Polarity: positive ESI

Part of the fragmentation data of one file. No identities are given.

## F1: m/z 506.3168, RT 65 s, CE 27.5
{"mz": [87.0439,68.8847], "h": [950,1000]}

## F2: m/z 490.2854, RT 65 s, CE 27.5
{"mz": [133.0856,89.0595,87.0440], "h": [559,873,1000]}

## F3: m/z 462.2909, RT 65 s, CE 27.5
{"mz": [87.0439,68.8565], "h": [1000,487]}

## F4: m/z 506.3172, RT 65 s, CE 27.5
{"mz": [69.0811], "h": [1000]}

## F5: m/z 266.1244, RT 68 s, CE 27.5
{"mz": [136.0616,102.1277], "h": [1000,106]}

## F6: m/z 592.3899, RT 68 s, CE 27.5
{"mz": [133.0859,89.0596,69.0203,68.9379,68.9079], "h": [542,1000,374,299,398]}

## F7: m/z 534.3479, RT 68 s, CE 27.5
{"mz": [89.0596,69.0122], "h": [1000,910]}

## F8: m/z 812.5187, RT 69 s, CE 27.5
{"mz": [89.0594], "h": [1000]}

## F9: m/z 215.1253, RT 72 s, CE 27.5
{"mz": [215.1250,163.1477,162.1355,141.0654,109.1008,99.0440,97.0644,96.0889,95.0854,83.0853,81.0698,67.0543], "h": [1000,44,56,74,38,91,37,54,115,59,92,44]}

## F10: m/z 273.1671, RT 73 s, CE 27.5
{"mz": [273.1667,85.0283], "h": [1000,19]}

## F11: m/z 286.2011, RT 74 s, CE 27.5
{"mz": [286.2018,85.0282], "h": [535,1000]}

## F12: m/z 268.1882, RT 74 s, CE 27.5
{"mz": [268.1877,236.1618,136.0616,73.0283], "h": [296,1000,377,102]}

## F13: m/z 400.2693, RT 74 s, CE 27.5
{"mz": [400.2692,85.0281], "h": [1000,414]}

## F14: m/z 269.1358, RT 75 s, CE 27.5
{"mz": [269.2216,269.1353], "h": [512,1000]}

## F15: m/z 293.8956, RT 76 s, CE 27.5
{"mz": [123.9406,101.0595,87.0439], "h": [1000,478,250]}

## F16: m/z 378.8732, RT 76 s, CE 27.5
{"mz": [123.9406], "h": [1000]}

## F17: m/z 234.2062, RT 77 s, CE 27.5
{"mz": [234.2061,186.1851], "h": [1000,378]}

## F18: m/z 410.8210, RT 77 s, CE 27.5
{"mz": [139.9146], "h": [1000]}

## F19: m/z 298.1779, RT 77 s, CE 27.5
{"mz": [298.1774], "h": [1000]}

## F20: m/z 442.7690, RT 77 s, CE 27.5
{"mz": [240.8659,139.9144], "h": [215,1000]}

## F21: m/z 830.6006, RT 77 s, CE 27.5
{"mz": [240.8661,139.9145], "h": [355,1000]}

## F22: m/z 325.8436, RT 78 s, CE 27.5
{"mz": [174.9921,139.9144,98.9840,87.0438,85.0283,73.0283], "h": [86,1000,389,39,21,32]}

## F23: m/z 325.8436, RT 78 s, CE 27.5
{"mz": [174.9922,139.9145,98.9840], "h": [100,1000,551]}

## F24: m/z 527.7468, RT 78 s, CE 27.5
{"mz": [240.8659,139.9144], "h": [285,1000]}

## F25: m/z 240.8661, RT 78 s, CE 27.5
{"mz": [139.9145], "h": [1000]}

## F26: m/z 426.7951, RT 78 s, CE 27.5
{"mz": [240.8658,139.9144,102.1276,98.3450], "h": [146,1000,357,25]}

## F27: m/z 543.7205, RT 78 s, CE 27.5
{"mz": [240.8658,139.9144], "h": [399,1000]}

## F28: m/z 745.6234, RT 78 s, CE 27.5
{"mz": [240.8658,139.9145], "h": [457,1000]}

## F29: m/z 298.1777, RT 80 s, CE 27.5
{"mz": [87.0440,73.0283], "h": [1000,789]}

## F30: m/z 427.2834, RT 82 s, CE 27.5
{"mz": [240.8660,139.9145,102.1276,60.0809], "h": [49,219,1000,29]}

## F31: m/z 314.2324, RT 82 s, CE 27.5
{"mz": [314.2320,85.0283], "h": [722,1000]}

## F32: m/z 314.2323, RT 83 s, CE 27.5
{"mz": [314.2320,85.0282], "h": [765,1000]}

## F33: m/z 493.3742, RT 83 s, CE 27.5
{"mz": [118.1225,102.1277,86.0962], "h": [1000,225,130]}

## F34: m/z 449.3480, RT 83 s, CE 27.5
{"mz": [376.2591,74.0963], "h": [27,1000]}

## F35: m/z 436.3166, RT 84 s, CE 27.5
{"mz": [377.2613], "h": [1000]}

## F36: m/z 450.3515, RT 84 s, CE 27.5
{"mz": [75.0998,74.0964,69.0704], "h": [203,1000,57]}

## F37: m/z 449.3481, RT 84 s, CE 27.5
{"mz": [376.2597,74.0964], "h": [22,1000]}

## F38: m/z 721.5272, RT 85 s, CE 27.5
{"mz": [235.2374,118.1224], "h": [257,1000]}

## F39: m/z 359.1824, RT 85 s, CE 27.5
{"mz": [359.1819,85.0283], "h": [1000,224]}

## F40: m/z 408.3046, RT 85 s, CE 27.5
{"mz": [395.2719,378.2642,377.2621,376.2592,303.1898,294.1883], "h": [25,63,1000,56,37,28]}

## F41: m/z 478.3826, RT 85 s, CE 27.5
{"mz": [103.1308,102.1276,60.0810], "h": [276,1000,31]}

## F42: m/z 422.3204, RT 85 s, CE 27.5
{"mz": [422.3199,378.2646,377.2620,376.2591,69.0896], "h": [81,70,1000,143,58]}

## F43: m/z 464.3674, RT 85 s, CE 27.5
{"mz": [89.1152,88.1120,74.0964], "h": [238,1000,99]}

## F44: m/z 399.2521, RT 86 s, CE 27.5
{"mz": [74.0963], "h": [1000]}

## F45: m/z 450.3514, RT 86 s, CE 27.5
{"mz": [377.2618,75.0997,74.0963], "h": [26,186,1000]}

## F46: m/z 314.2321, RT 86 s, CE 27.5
{"mz": [314.2309,85.0283], "h": [426,1000]}

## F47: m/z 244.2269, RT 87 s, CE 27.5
{"mz": [244.2268,226.1798], "h": [1000,760]}

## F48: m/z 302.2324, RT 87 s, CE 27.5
{"mz": [302.2325,85.0283], "h": [559,1000]}

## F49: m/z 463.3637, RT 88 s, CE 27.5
{"mz": [123.9405,88.1119,74.0963], "h": [37,1000,24]}

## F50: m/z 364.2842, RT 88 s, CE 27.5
{"mz": [364.2836,308.2214], "h": [1000,576]}

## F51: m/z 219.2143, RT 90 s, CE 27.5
{"mz": [219.1869,219.1420], "h": [1000,7]}

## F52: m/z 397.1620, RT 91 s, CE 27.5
{"mz": [397.1609], "h": [1000]}

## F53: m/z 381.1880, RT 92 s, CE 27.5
{"mz": [381.1876,309.1668,251.1250], "h": [1000,235,47]}

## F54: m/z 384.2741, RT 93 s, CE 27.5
{"mz": [384.2744,163.1484,85.0283], "h": [1000,186,291]}

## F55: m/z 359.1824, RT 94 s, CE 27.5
{"mz": [359.1816,113.0595,85.0283,55.0181], "h": [740,1000,226,191]}

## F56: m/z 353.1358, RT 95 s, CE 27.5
{"mz": [353.1353], "h": [1000]}

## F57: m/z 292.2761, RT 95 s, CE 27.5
{"mz": [219.1868,101.0595,74.0963], "h": [1000,167,535]}

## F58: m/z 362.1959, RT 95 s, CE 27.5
{"mz": [107.9665], "h": [1000]}

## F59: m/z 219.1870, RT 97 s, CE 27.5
{"mz": [219.2142,219.1869], "h": [67,1000]}

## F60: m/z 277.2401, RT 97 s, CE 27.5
{"mz": [219.1872,149.0231,107.9664,59.0605], "h": [473,848,480,1000]}
